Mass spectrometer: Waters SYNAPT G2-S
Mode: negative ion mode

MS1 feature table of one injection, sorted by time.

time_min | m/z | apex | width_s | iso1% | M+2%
4.37 | 317.951 | 2.4e2 | 72 | - | -
4.37 | 790.542 | 2.2e2 | 61 | - | -
4.37 | 118.966 | 2.0e2 | 56 | - | -
4.37 | 294.831 | 1.4e2 | 64 | - | -
4.45 | 356.831 | 4.0e2 | 185 | - | -
4.45 | 326.902 | 3.2e2 | 60 | - | -
4.45 | 210.949 | 1.6e2 | 61 | - | -
4.45 | 559.794 | 1.4e2 | 16 | - | -
4.51 | 352.854 | 5.2e2 | 72 | - | -
4.51 | 149.908 | 3.9e2 | 79 | - | -
4.51 | 164.927 | 2.5e2 | 44 | - | -
4.51 | 309.101 | 2.1e2 | 91 | - | -
4.51 | 311.170 | 2.1e2 | 64 | - | -
4.51 | 565.807 | 2.0e2 | 96 | - | -
4.51 | 212.001 | 2.0e2 | 61 | - | -
4.59 | 307.890 | 3.3e2 | 79 | - | -
4.59 | 178.949 | 3.0e2 | 145 | - | -
4.59 | 433.875 | 2.6e2 | 129 | - | -
4.59 | 336.856 | 2.4e2 | 69 | - | -
4.59 | 619.292 | 2.4e2 | 84 | - | -
4.59 | 164.896 | 1.8e2 | 96 | - | -
4.64 | 339.867 | 6.0e2 | 135 | - | -
4.64 | 465.849 | 5.2e2 | 185 | - | -
4.64 | 190.928 | 5.0e2 | 31 | - | -
4.64 | 285.908 | 2.6e2 | 91 | - | -
4.64 | 290.886 | 2.6e2 | 224 | - | -
4.64 | 440.889 | 2.4e2 | 40 | - | -
4.64 | 161.894 | 2.0e2 | 92 | - | -
4.64 | 228.894 | 1.8e2 | 31 | - | -
4.64 | 507.879 | 1.8e2 | 25 | - | -
4.72 | 377.070 | 6.7e2 | 28 | - | -
4.72 | 407.851 | 6.5e2 | 56 | - | -
4.72 | 254.926 | 3.7e2 | 96 | - | -
4.72 | 601.826 | 3.4e2 | 96 | - | -
4.72 | 543.825 | 3.2e2 | 132 | - | -
4.72 | 260.917 | 2.8e2 | 41 | - | -
4.72 | 187.942 | 2.5e2 | 60 | - | -
4.72 | 488.831 | 2.3e2 | 63 | - | -
4.78 | 167.918 | 6.0e2 | 216 | - | -
4.78 | 238.933 | 3.3e2 | 81 | - | -
4.78 | 396.893 | 3.2e2 | 56 | - | -
4.78 | 427.859 | 3.0e2 | 140 | - | -
4.78 | 321.858 | 2.5e2 | 40 | - | -
4.78 | 459.826 | 2.2e2 | 53 | - | -
4.78 | 478.848 | 2.1e2 | 56 | - | -
4.78 | 306.918 | 1.9e2 | 20 | - | -
4.78 | 398.885 | 1.7e2 | 23 | - | -
4.78 | 650.874 | 1.3e2 | 40 | - | -
4.84 | 240.909 | 6.0e2 | 76 | - | -
4.84 | 239.090 | 4.5e2 | 20 | - | -
4.84 | 268.869 | 4.4e2 | 120 | - | -
4.84 | 420.844 | 3.6e2 | 40 | - | -
4.84 | 536.885 | 2.2e2 | 127 | - | -
4.84 | 184.915 | 1.8e2 | 23 | - | -
4.84 | 243.947 | 1.7e2 | 28 | - | -
4.84 | 546.837 | 1.4e2 | 20 | - | -
4.92 | 274.885 | 6.8e2 | 71 | - | -
4.92 | 588.899 | 6.2e2 | 137 | - | -
4.92 | 271.875 | 4.2e2 | 152 | - | -
4.92 | 714.506 | 2.4e2 | 43 | - | -
4.92 | 186.940 | 1.9e2 | 48 | - | -
4.92 | 176.959 | 1.4e2 | 20 | - | -
4.98 | 762.513 | 6.4e2 | 76 | - | -
4.98 | 329.873 | 4.9e2 | 176 | - | -
4.98 | 459.836 | 2.6e2 | 43 | - | -
4.98 | 173.871 | 2.2e2 | 64 | - | -
4.98 | 212.002 | 2.1e2 | 44 | - | -
5.05 | 297.901 | 6.2e2 | 208 | - | -
5.05 | 533.836 | 4.8e2 | 16 | - | -
5.11 | 398.865 | 3.6e2 | 31 | - | -
5.11 | 118.966 | 2.0e2 | 31 | - | -
5.11 | 767.543 | 1.8e2 | 53 | - | -
5.11 | 408.851 | 1.7e2 | 44 | - | -
5.11 | 317.951 | 1.4e2 | 60 | - | -
5.19 | 102.971 | 2.7e2 | 25 | - | -
5.19 | 391.846 | 2.5e2 | 35 | - | -
5.25 | 206.973 | 2.6e2 | 28 | - | -
5.31 | 304.914 | 6.4e2 | 81 | - | -
5.31 | 163.941 | 5.6e2 | 44 | - | -
5.31 | 254.917 | 2.8e2 | 68 | - | -
5.31 | 323.856 | 2.7e2 | 53 | - | -
5.31 | 205.936 | 2.6e2 | 20 | - | -
5.31 | 329.840 | 1.3e2 | 49 | - | -
5.39 | 265.905 | 5.6e2 | 20 | - | -
5.39 | 371.901 | 4.6e2 | 53 | 37 | -
5.39 | 261.851 | 3.8e2 | 117 | - | -
5.39 | 466.854 | 3.6e2 | 53 | - | -
5.39 | 511.851 | 2.6e2 | 56 | - | -
5.39 | 565.810 | 2.1e2 | 28 | - | -
5.39 | 374.905 | 1.2e2 | 20 | - | -
5.44 | 443.866 | 5.7e2 | 160 | - | -
5.44 | 166.911 | 4.2e2 | 64 | - | -
5.44 | 385.875 | 3.0e2 | 35 | - | -
5.44 | 143.936 | 2.7e2 | 104 | - | -
5.44 | 478.847 | 2.6e2 | 40 | - | -
5.44 | 650.865 | 2.0e2 | 56 | - | -
5.52 | 240.912 | 4.2e2 | 48 | - | -
5.52 | 446.908 | 3.8e2 | 45 | - | -
5.52 | 160.893 | 3.3e2 | 172 | - | -
5.52 | 325.185 | 3.2e2 | 168 | - | -
